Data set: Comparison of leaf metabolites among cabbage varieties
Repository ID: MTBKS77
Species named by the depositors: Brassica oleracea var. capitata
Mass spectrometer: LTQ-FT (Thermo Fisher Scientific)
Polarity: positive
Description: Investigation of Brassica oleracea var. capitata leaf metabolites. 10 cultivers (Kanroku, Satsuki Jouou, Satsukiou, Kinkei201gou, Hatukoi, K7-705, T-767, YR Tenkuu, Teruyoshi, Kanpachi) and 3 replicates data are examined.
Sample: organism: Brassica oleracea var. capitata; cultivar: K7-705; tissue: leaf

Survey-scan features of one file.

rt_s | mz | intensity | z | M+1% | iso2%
1377 | 306.102 | 3.9e4 | 1 | 31 | -
1377 | 351.155 | 3.4e4 | - | - | -
1377 | 962.960 | 2.4e4 | 2 | 126 | -
1377 | 643.213 | 2.4e4 | - | - | -
1377 | 681.128 | 2.3e4 | - | - | -
1377 | 394.113 | 1.5e4 | - | - | -
1377 | 914.348 | 1.5e4 | - | - | -
1377 | 324.131 | 1.2e4 | - | - | -
1377 | 323.133 | 8.1e3 | - | - | -
1378 | 355.149 | 1.9e4 | - | - | -
1378 | 411.139 | 1.4e4 | - | - | -
1378 | 198.185 | 1.2e4 | - | - | -
1381 | 660.240 | 2.1e4 | - | - | -
1381 | 1123.719 | 9.6e3 | - | - | -
1382 | 308.000 | 1.7e4 | - | - | -
1382 | 320.106 | 1.4e4 | - | - | -
1386 | 355.150 | 4.8e4 | - | - | -
1386 | 224.185 | 1.6e4 | - | - | -
1387 | 494.116 | 3.6e4 | - | - | -
1389 | 609.291 | 3.6e4 | - | - | -
1389 | 381.035 | 3.1e4 | - | - | -
1389 | 1147.756 | 1.7e4 | - | - | -
1389 | 1121.730 | 1.2e4 | - | - | -
1391 | 266.232 | 5.0e4 | - | - | -
1395 | 381.035 | 2.7e4 | - | - | -
1395 | 495.114 | 1.7e4 | - | - | -
1397 | 524.127 | 5.9e4 | - | - | -
1397 | 408.071 | 2.1e4 | - | - | -
1397 | 224.185 | 2.1e4 | - | - | -
1397 | 1187.531 | 1.9e4 | 2 | 134 | -
1397 | 531.134 | 1.5e4 | - | - | -
1399 | 337.110 | 5.2e4 | - | - | -
1399 | 1363.516 | 2.3e4 | 1 | 66 | -
1399 | 308.000 | 1.3e4 | - | - | -
1400 | 532.183 | 3.5e4 | - | - | -
1400 | 465.166 | 2.0e4 | - | - | -
1400 | 223.566 | 1.0e4 | - | - | -
1402 | 711.138 | 3.8e4 | 1 | 37 | -
1402 | 381.165 | 2.9e4 | - | - | -
1402 | 198.185 | 1.7e4 | - | - | -
